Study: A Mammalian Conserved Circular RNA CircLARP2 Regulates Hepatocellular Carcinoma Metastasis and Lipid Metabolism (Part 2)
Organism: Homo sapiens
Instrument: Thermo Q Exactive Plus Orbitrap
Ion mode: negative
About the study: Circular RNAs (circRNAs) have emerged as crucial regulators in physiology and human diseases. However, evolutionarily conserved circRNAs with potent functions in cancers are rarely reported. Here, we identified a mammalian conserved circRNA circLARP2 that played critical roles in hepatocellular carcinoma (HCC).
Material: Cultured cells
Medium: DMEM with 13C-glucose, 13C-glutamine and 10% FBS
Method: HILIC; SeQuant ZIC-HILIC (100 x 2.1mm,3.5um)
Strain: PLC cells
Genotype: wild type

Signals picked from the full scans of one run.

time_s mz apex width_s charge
496 384.935 6.2e6 58 -
496 520.910 4.6e6 10 -
496 656.885 2.0e6 7 1
496 724.873 1.2e6 9 -
496 116.921 1.2e6 2 -
497 180.973 5.0e6 59 -
499 666.450 1.2e6 3 1
500 116.921 1.4e6 14 -
515 719.535 2.3e6 3 1
517 745.551 2.9e6 2 1
523 112.985 7.2e6 8 1
523 248.960 3.2e6 7 1
523 316.948 2.2e6 7 1
523 180.973 1.5e6 7 1
525 365.342 2.5e6 2 1
532 733.551 1.6e6 3 1
532 554.479 1.2e6 2 1
534 580.495 1.6e6 3 1
535 158.975 3.0e6 7 -
537 762.508 1.2e6 6 1
537 720.498 3.1e6 3 1
537 788.523 1.8e6 3 1
537 746.513 1.3e6 3 1
538 829.571 1.9e6 3 1
538 826.561 1.5e6 3 1
538 839.605 1.5e6 3 1
538 100.933 2.1e7 7 -
538 130.944 3.1e6 7 -
539 473.400 2.1e6 1 1
544 738.509 2.1e6 3 1
544 764.524 1.6e6 3 1
546 746.513 1.4e6 3 1
548 747.567 2.3e6 3 1
552 740.524 1.4e6 3 1
555 748.529 2.4e6 4 1
556 722.514 6.6e6 3 1
556 725.523 2.0e6 3 1
560 790.539 1.9e6 3 1
561 115.921 2.9e6 11 -
561 130.944 1.3e6 10 1
561 158.975 1.3e6 10 -
562 100.933 8.1e6 10 -
562 672.498 1.2e6 2 1
563 594.551 2.0e6 2 1
563 592.544 1.7e6 2 1
563 596.557 1.5e6 2 1
563 582.511 4.7e6 2 1
572 766.540 3.7e6 4 1
575 742.540 2.2e6 3 1
575 745.550 1.7e6 4 1
577 716.524 2.0e6 4 1
581 788.582 1.6e6 3 1
583 750.545 2.7e6 3 1
587 790.598 1.3e6 4 1
591 700.529 2.6e6 3 1
592 100.933 1.5e7 6 -
592 130.944 2.6e6 6 -
592 158.975 2.2e6 7 -
592 101.934 1.9e6 6 1
593 112.985 2.5e6 5 1
607 744.555 1.2e6 3 1
616 452.923 3.2e6 5 1
616 520.910 2.3e6 5 1
616 588.897 1.6e6 5 1
623 158.975 5.6e6 27 1
623 116.921 1.3e6 17 -
634 112.985 1.6e7 24 1
634 238.931 1.4e6 8 -
634 656.885 2.2e6 5 -
634 724.873 1.3e6 5 1
635 248.960 1.3e7 16 -
635 316.948 1.1e7 11 -
635 130.944 7.4e6 26 -
635 384.935 6.1e6 8 1
635 452.923 5.8e6 7 -
635 180.973 4.6e6 16 1
635 520.910 4.6e6 7 -
635 588.897 3.6e6 6 1
635 306.919 1.5e6 7 -
635 198.931 1.2e6 16 -
639 857.676 1.6e6 4 -
647 158.975 5.6e6 17 1
647 116.928 2.1e6 38 -
647 116.921 1.4e6 31 -
648 102.932 1.5e6 14 -
653 198.931 1.3e6 37 -
668 384.935 8.5e6 36 1
668 130.944 8.0e6 38 1
668 452.923 7.8e6 35 -
668 520.910 6.2e6 19 -
668 588.898 5.2e6 18 1
668 656.885 2.9e6 18 -
668 306.919 2.0e6 35 -
668 238.931 1.8e6 36 -
668 724.873 1.8e6 18 -
668 374.906 1.3e6 19 -
668 442.894 1.3e6 19 -
668 510.881 1.3e6 19 -
668 102.932 1.2e6 24 -
668 578.869 1.2e6 18 -
680 792.860 1.3e6 17 -
694 116.928 1.8e6 22 -
701 465.304 2.5e6 14 -
717 102.957 1.3e6 6 -
722 306.919 3.3e6 63 -
722 116.928 1.9e6 13 -
735 384.935 1.2e7 57 -
735 238.931 2.5e6 64 1
739 112.985 2.5e7 70 -
739 248.960 2.2e7 64 1
739 316.948 1.9e7 64 1
739 452.923 1.1e7 57 -
739 520.910 9.5e6 53 1
739 588.898 7.6e6 38 1
739 180.973 7.6e6 65 -
739 656.885 4.4e6 38 -
739 724.873 3.0e6 37 -
739 792.860 2.1e6 37 1
739 442.894 1.9e6 53 -
739 510.881 1.9e6 38 -
739 578.869 1.9e6 38 -
739 374.906 1.8e6 55 -
739 646.856 1.4e6 37 1
739 102.957 1.3e6 27 -
739 860.848 1.3e6 40 1
739 129.976 1.2e6 22 -
762 886.545 4.8e6 21 1
762 883.535 2.5e6 20 1
767 860.529 1.7e6 19 1
767 857.519 1.4e6 17 1
806 794.534 1.3e6 9 1
815 888.560 8.9e6 11 -
815 899.597 5.6e6 11 -
815 897.590 4.9e6 11 -
815 890.567 4.8e6 11 1
815 895.584 3.4e6 11 -
815 162.893 2.3e6 19 -
815 160.892 1.6e6 20 -
815 159.894 1.6e6 16 -
816 100.933 4.1e7 16 -
816 181.054 9.3e6 11 1
816 115.920 9.3e6 16 -
816 887.557 5.6e6 11 -
816 101.934 5.5e6 12 1
816 158.975 5.4e6 11 1
816 889.564 4.3e6 11 -
816 896.587 3.2e6 11 -
816 116.928 2.9e6 11 -
816 904.614 2.8e6 11 -
816 197.049 2.3e6 11 1
816 195.033 1.8e6 11 1
816 156.895 1.5e6 16 -
816 176.909 1.4e6 16 -
816 892.574 1.4e6 11 -
816 102.932 1.3e6 16 -
816 116.921 1.2e6 11 -
818 885.550 1.0e7 11 1
818 900.600 6.1e6 11 1
818 898.594 4.9e6 11 -
818 864.560 2.0e6 8 1
818 893.577 2.0e6 11 -
818 894.580 2.0e6 11 -
818 953.537 1.3e6 11 1
818 905.617 1.2e6 11 -
820 452.922 5.8e6 8 -
820 520.910 4.6e6 7 -
820 588.897 3.4e6 7 1
820 656.885 1.7e6 7 -
820 112.985 2.3e7 12 -
821 384.935 6.7e6 8 1
821 180.973 5.5e6 8 -
821 316.947 1.2e7 8 1
823 248.960 1.6e7 8 -
823 217.952 1.7e6 3 -
823 173.962 1.3e6 2 -
825 396.891 5.4e6 2 1
825 294.953 3.7e6 2 1
825 362.941 3.3e6 2 1
825 464.878 1.5e6 2 1
825 158.978 1.8e7 2 1
825 226.966 6.9e6 2 -
825 328.904 5.1e6 2 1
825 114.989 3.6e6 2 1
825 260.916 3.0e6 2 1
825 159.979 2.4e6 2 1
825 130.983 1.3e6 3 1
825 442.884 1.5e6 2 1
825 192.929 8.1e6 3 1
825 272.959 3.5e6 2 1
825 102.933 3.3e6 3 -
825 104.929 1.4e6 3 -
826 146.923 8.4e6 3 1
826 326.880 4.8e6 3 1
826 306.909 4.8e6 2 1
826 340.859 3.4e6 3 -
826 342.855 2.7e6 3 1
826 292.930 1.4e6 2 1
826 282.890 1.4e6 3 -
826 288.936 8.6e6 2 1
826 458.861 2.4e6 4 1
